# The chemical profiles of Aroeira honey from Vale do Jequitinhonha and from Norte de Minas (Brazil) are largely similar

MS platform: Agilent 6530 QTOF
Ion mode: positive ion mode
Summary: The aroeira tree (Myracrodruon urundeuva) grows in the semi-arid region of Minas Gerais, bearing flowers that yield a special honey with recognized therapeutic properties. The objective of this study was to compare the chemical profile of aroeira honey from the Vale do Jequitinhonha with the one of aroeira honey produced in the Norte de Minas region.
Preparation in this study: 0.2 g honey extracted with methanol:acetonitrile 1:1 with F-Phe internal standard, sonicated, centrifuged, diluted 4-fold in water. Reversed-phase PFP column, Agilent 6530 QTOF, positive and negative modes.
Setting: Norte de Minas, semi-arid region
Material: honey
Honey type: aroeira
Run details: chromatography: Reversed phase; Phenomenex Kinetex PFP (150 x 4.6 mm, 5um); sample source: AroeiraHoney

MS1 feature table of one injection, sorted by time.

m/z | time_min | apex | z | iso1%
276.872 | 2.24 | 1.9e3 | - | -
434.767 | 2.24 | 1.3e3 | - | -
516.729 | 2.24 | 1.2e3 | - | -
345.147 | 2.24 | 1.1e3 | - | -
444.790 | 2.24 | 1.0e3 | - | -
280.819 | 2.25 | 4.3e3 | - | -
292.846 | 2.25 | 3.6e3 | - | -
212.851 | 2.25 | 3.3e3 | - | -
282.816 | 2.25 | 2.7e3 | - | -
442.795 | 2.25 | 1.8e3 | - | -
272.977 | 2.25 | 1.7e3 | - | -
432.767 | 2.25 | 1.3e3 | - | -
369.278 | 2.25 | 1.1e3 | - | -
116.891 | 2.25 | 1.0e3 | - | -
272.788 | 2.25 | 9.8e2 | - | -
457.271 | 2.26 | 2.3e3 | - | -
409.271 | 2.27 | 2.9e3 | 1 | 38
231.988 | 2.27 | 1.3e3 | - | -
202.068 | 2.28 | 2.9e3 | - | -
144.066 | 2.28 | 2.6e3 | - | -
356.086 | 2.29 | 4.1e3 | - | -
246.095 | 2.29 | 2.0e3 | - | -
126.054 | 2.29 | 1.2e3 | - | -
270.098 | 2.29 | 1.2e3 | - | -
378.068 | 2.29 | 1.1e3 | - | -
542.153 | 2.29 | 9.8e2 | - | -
340.112 | 2.30 | 2.6e3 | - | -
241.944 | 2.30 | 1.9e3 | - | -
114.056 | 2.30 | 1.4e3 | - | -
148.096 | 2.30 | 1.4e3 | - | -
393.299 | 2.30 | 1.2e3 | - | -
190.098 | 2.30 | 4.1e3 | - | -
288.109 | 2.30 | 3.5e3 | - | -
224.113 | 2.30 | 3.2e3 | - | -
140.957 | 2.30 | 1.7e3 | - | -
272.124 | 2.30 | 1.4e3 | - | -
276.108 | 2.30 | 1.2e3 | - | -
128.072 | 2.30 | 1.1e3 | - | -
104.008 | 2.30 | 1.1e3 | - | -
220.110 | 2.31 | 2.9e3 | - | -
505.195 | 2.31 | 2.1e3 | - | -
327.147 | 2.31 | 1.9e3 | - | -
236.109 | 2.31 | 1.7e3 | - | -
254.114 | 2.31 | 1.7e3 | - | -
248.113 | 2.31 | 1.6e3 | - | -
264.105 | 2.31 | 1.5e3 | - | -
368.155 | 2.31 | 1.5e3 | - | -
158.083 | 2.31 | 1.2e3 | - | -
152.981 | 2.31 | 1.0e3 | - | -
122.969 | 2.31 | 9.9e2 | - | -
137.965 | 2.31 | 9.8e2 | - | -
312.129 | 2.32 | 3.0e3 | - | -
413.267 | 2.32 | 2.9e3 | - | -
294.118 | 2.32 | 2.5e3 | - | -
386.166 | 2.32 | 1.9e3 | - | -
133.927 | 2.32 | 1.8e3 | - | -
391.285 | 2.32 | 1.8e3 | - | -
100.957 | 2.32 | 1.5e3 | - | -
134.893 | 2.32 | 1.1e3 | - | -
131.930 | 2.33 | 3.0e3 | - | -
118.919 | 2.33 | 2.7e3 | - | -
138.964 | 2.33 | 2.4e3 | - | -
152.903 | 2.33 | 2.0e3 | - | -
152.071 | 2.33 | 1.9e3 | - | -
141.960 | 2.33 | 1.2e3 | - | -
121.030 | 2.33 | 1.2e3 | - | -
297.239 | 2.33 | 1.1e3 | - | -
102.944 | 2.33 | 9.7e2 | - | -
136.931 | 2.34 | 4.2e3 | - | -
146.081 | 2.34 | 2.5e3 | - | -
124.087 | 2.34 | 1.9e3 | - | -
120.954 | 2.34 | 1.6e3 | - | -
116.071 | 2.34 | 1.6e3 | - | -
161.058 | 2.34 | 1.3e3 | - | -
128.952 | 2.35 | 2.3e3 | - | -
125.035 | 2.35 | 2.1e3 | - | -
240.943 | 2.35 | 1.9e3 | - | -
100.933 | 2.35 | 1.4e3 | - | -
353.305 | 2.35 | 1.2e3 | - | -
213.089 | 2.35 | 1.1e3 | - | -
112.955 | 2.35 | 1.5e3 | - | -
404.097 | 2.35 | 1.3e3 | - | -
414.268 | 2.35 | 9.8e2 | - | -
390.188 | 2.35 | 9.7e2 | - | -
247.130 | 2.36 | 2.7e3 | - | -
118.087 | 2.36 | 2.3e3 | - | -
280.996 | 2.36 | 2.1e3 | - | -
249.047 | 2.36 | 2.0e3 | - | -
251.036 | 2.36 | 1.7e3 | - | -
301.018 | 2.36 | 1.7e3 | - | -
247.128 | 2.37 | 3.3e3 | - | -
229.120 | 2.37 | 2.3e3 | - | -
316.995 | 2.37 | 2.1e3 | - | -
254.995 | 2.37 | 2.1e3 | - | -
445.086 | 2.37 | 1.9e3 | - | -
437.056 | 2.38 | 3.7e3 | - | -
279.038 | 2.38 | 3.6e3 | - | -
130.993 | 2.38 | 2.0e3 | - | -
314.135 | 2.38 | 1.8e3 | - | -
419.080 | 2.38 | 1.3e3 | - | -
205.001 | 2.38 | 1.3e3 | - | -
144.981 | 2.38 | 1.2e3 | - | -
231.098 | 2.38 | 1.2e3 | - | -
244.118 | 2.39 | 3.9e3 | - | -
241.080 | 2.39 | 3.8e3 | - | -
220.116 | 2.39 | 3.6e3 | - | -
272.965 | 2.39 | 3.6e3 | - | -
190.105 | 2.39 | 3.3e3 | - | -
508.165 | 2.39 | 2.8e3 | - | -
379.064 | 2.39 | 2.5e3 | - | -
497.058 | 2.39 | 2.5e3 | - | -
174.076 | 2.39 | 2.0e3 | - | -
388.120 | 2.39 | 1.8e3 | - | -
440.174 | 2.39 | 1.6e3 | - | -
126.970 | 2.39 | 1.6e3 | - | -
337.171 | 2.39 | 1.4e3 | - | -
216.123 | 2.39 | 1.4e3 | - | -
398.163 | 2.39 | 1.3e3 | - | -
139.050 | 2.39 | 9.9e2 | - | -
247.040 | 2.40 | 4.4e3 | - | -
325.073 | 2.40 | 4.2e3 | - | -
102.055 | 2.40 | 3.3e3 | - | -
126.948 | 2.40 | 3.1e3 | - | -
428.176 | 2.40 | 2.7e3 | - | -
150.027 | 2.40 | 2.6e3 | - | -
290.124 | 2.40 | 2.6e3 | - | -
124.992 | 2.40 | 2.6e3 | - | -
202.108 | 2.40 | 2.6e3 | - | -
110.013 | 2.40 | 2.4e3 | - | -
252.141 | 2.40 | 2.4e3 | - | -
229.031 | 2.40 | 2.4e3 | - | -
176.969 | 2.40 | 2.2e3 | - | -
198.969 | 2.40 | 2.2e3 | - | -
140.988 | 2.40 | 2.1e3 | - | -
140.023 | 2.40 | 2.1e3 | - | -
458.187 | 2.40 | 2.1e3 | - | -
202.071 | 2.40 | 1.7e3 | - | -
185.030 | 2.40 | 1.6e3 | - | -
122.097 | 2.40 | 1.6e3 | - | -
172.061 | 2.40 | 1.6e3 | - | -
167.024 | 2.40 | 1.5e3 | - | -
363.175 | 2.40 | 1.4e3 | - | -
156.959 | 2.40 | 1.3e3 | - | -
112.040 | 2.40 | 1.3e3 | - | -
481.208 | 2.40 | 1.3e3 | - | -
597.110 | 2.40 | 1.3e3 | - | -
412.182 | 2.40 | 1.2e3 | - | -
399.088 | 2.40 | 1.2e3 | - | -
260.113 | 2.41 | 4.2e3 | - | -
250.129 | 2.41 | 3.9e3 | - | -
220.082 | 2.41 | 3.5e3 | - | -
449.001 | 2.41 | 3.0e3 | - | -
414.158 | 2.41 | 2.7e3 | - | -
349.068 | 2.41 | 1.6e3 | - | -
396.151 | 2.41 | 1.6e3 | - | -
114.055 | 2.41 | 1.5e3 | - | -
131.018 | 2.41 | 1.5e3 | - | -
405.051 | 2.41 | 1.4e3 | - | -
426.160 | 2.41 | 1.4e3 | - | -
172.973 | 2.41 | 1.4e3 | - | -
277.049 | 2.41 | 1.3e3 | - | -
221.064 | 2.41 | 1.0e3 | - | -
337.022 | 2.41 | 4.4e3 | - | -
547.146 | 2.41 | 3.9e3 | - | -
263.065 | 2.41 | 3.9e3 | - | -
525.668 | 2.41 | 3.7e3 | - | -
739.159 | 2.41 | 3.5e3 | 1 | 38
759.162 | 2.41 | 3.5e3 | - | -
277.104 | 2.41 | 3.4e3 | - | -
542.153 | 2.41 | 3.3e3 | - | -
289.057 | 2.41 | 3.2e3 | - | -
245.055 | 2.41 | 2.9e3 | - | -
264.077 | 2.41 | 2.7e3 | - | -
232.124 | 2.41 | 2.5e3 | - | -
433.019 | 2.41 | 2.4e3 | - | -
268.102 | 2.41 | 2.3e3 | - | -
186.076 | 2.41 | 2.2e3 | - | -
140.986 | 2.41 | 2.1e3 | - | -
162.075 | 2.41 | 1.9e3 | - | -
280.056 | 2.41 | 1.7e3 | - | -
295.115 | 2.41 | 1.6e3 | - | -
619.120 | 2.41 | 1.6e3 | - | -
462.171 | 2.41 | 1.5e3 | - | -
611.054 | 2.41 | 1.4e3 | - | -
439.052 | 2.41 | 1.3e3 | - | -
153.037 | 2.41 | 1.3e3 | - | -
435.015 | 2.41 | 1.2e3 | - | -
243.019 | 2.41 | 1.2e3 | - | -
532.139 | 2.42 | 3.1e3 | - | -
622.170 | 2.42 | 2.7e3 | - | -
784.222 | 2.42 | 2.4e3 | 2 | 73
270.065 | 2.42 | 2.3e3 | - | -
729.159 | 2.42 | 1.8e3 | - | -
294.119 | 2.42 | 1.6e3 | - | -
703.193 | 2.42 | 1.5e3 | - | -
773.110 | 2.42 | 1.5e3 | - | -
768.243 | 2.42 | 1.3e3 | - | -
1109.342 | 2.42 | 1.2e3 | - | -
516.664 | 2.42 | 1.2e3 | - | -
126.057 | 2.42 | 1.1e3 | - | -
